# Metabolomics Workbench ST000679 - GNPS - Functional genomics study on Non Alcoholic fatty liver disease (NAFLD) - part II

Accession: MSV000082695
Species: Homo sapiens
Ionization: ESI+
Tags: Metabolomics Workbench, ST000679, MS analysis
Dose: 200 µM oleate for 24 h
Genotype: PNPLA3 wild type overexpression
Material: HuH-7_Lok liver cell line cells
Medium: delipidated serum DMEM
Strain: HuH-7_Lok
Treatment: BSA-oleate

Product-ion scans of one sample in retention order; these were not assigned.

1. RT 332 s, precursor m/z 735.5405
184.0721 7
185.0758 3
186.0797 3
549.4905 5
550.4919 42
594.5137 3
595.4744 5
718.5289 3
730.5359 11
735.5400 100

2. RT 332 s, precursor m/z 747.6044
184.0723 29
469.3394 2
491.3517 1
575.5034 10
689.5425 2
729.5544 1
729.6002 2
730.5496 3
741.5264 2
747.5994 100

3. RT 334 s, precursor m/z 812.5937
184.0728 9
339.2903 4
340.2946 5
341.2958 3
625.5172 12
626.5217 19
627.5258 100
754.5387 63
794.5483 1
795.5484 1

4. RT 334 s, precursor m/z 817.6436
184.0725 13
219.1732 26
308.1233 9
339.2904 16
340.2925 15
363.2897 13
364.2935 12
730.5377 100
744.4559 29
800.5563 13

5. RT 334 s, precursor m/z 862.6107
184.0721 10
538.5216 1
601.5208 1
602.5211 7
677.5463 2
731.5484 2
804.5547 100
862.6050 29

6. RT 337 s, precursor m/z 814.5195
184.0737 12
339.2903 3
527.4153 1
625.5212 16
629.5434 1
731.5474 3
756.5543 100
797.5370 3

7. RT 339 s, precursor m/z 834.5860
184.0732 17
563.3578 6
576.3645 2
647.4507 5
649.5209 100
675.4601 4
676.4568 7
692.4446 2
704.4944 2
752.5236 4

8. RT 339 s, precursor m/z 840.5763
184.0735 10
339.2904 97
341.3051 8
385.2762 7
387.2909 62
781.5585 11
782.5609 100
805.5439 18
823.5491 41
840.5812 92

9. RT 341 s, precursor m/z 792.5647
184.0740 16
339.2909 72
576.5046 1
603.5352 3
739.5337 1
757.5370 5
775.5508 17
792.5589 100

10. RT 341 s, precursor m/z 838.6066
184.0731 12
653.5371 2
697.5123 4
780.5554 100
838.6002 36

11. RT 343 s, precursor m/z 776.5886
184.0734 24
339.2908 33
340.2935 34
604.5336 2
621.4832 2
718.5384 100
758.5414 3
776.5807 97

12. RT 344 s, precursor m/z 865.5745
184.0723 5
649.5179 100
676.5469 3
780.5498 8
781.5898 2
806.5733 3
807.5540 12
807.5842 22
848.4993 3
848.5487 17

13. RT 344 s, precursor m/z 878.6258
264.2674 1
313.2737 5
518.4930 3
536.5017 8
554.5106 1
601.5190 100
860.6121 9
861.5466 16

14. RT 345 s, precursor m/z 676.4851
184.0735 14
282.2751 3
496.5079 1
513.5082 1
514.5069 3
535.4734 100
550.5267 2

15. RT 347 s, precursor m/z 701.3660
184.0738 61
184.0965 3
559.4724 31
560.4666 100
560.4870 27
683.5596 9

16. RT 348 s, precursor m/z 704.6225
86.0977 4
125.0000 10
166.0626 2
184.0732 100
184.9628 6
185.0755 43
503.5013 2
627.4932 2
686.5696 22
702.3341 9

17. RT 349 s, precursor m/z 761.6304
184.0724 23
576.5046 4
620.4711 2
685.5604 1
703.5765 100
761.6212 19

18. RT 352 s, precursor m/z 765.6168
184.0729 16
185.0764 2
578.5231 1
579.5262 1
580.5284 4
624.5050 9
706.5381 11
707.5418 100

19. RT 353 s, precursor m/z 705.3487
125.0000 2
184.0734 100
185.0762 33
186.0780 14
687.5726 4
703.3306 2

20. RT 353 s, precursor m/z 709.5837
124.9990 3
184.0734 100
185.0764 50
186.0779 40
187.0798 7
707.2856 5

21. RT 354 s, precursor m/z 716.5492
184.0731 11
264.2687 19
518.4951 24
536.5040 26
573.4910 9
574.4894 16
575.4955 100
698.5573 71
707.5379 12
708.5494 9

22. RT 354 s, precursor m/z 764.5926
184.0734 16
577.5205 1
578.5212 2
579.5264 8
623.5025 11
706.5396 100
764.5826 25

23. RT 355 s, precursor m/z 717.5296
184.0727 27
264.2691 15
265.2705 11
507.4971 7
519.4963 20
521.5129 6
537.5048 29
576.4974 12
699.5597 100
706.5374 34

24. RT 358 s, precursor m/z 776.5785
184.0727 13
577.5236 1
591.5338 1
635.5021 21
718.5360 1
732.5562 2
774.0738 1
776.5749 100

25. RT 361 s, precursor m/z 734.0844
86.0976 2
124.9995 5
184.0728 100
185.0760 27
186.0776 4
731.2210 2
732.2165 1

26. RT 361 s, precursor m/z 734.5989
86.0977 2
125.0003 6
184.0732 100
185.0761 54
186.0779 28
732.2153 9

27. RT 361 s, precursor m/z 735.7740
124.9997 3
184.0735 100
185.0766 46
186.0778 36
187.0811 5
733.2202 5

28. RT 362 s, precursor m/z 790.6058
184.0730 13
369.3514 3
404.3879 1
605.5417 1
649.5145 2
732.5533 100
790.6066 19

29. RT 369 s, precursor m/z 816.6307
184.0720 13
631.5596 2
675.5275 2
733.5587 3
758.5690 100
782.5742 3
783.5742 3

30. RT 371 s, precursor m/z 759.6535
86.0976 4
124.9997 11
166.0623 2
184.0723 100
184.8559 3
184.9613 6
185.0749 40
523.3578 2
576.5062 3
757.1508 18
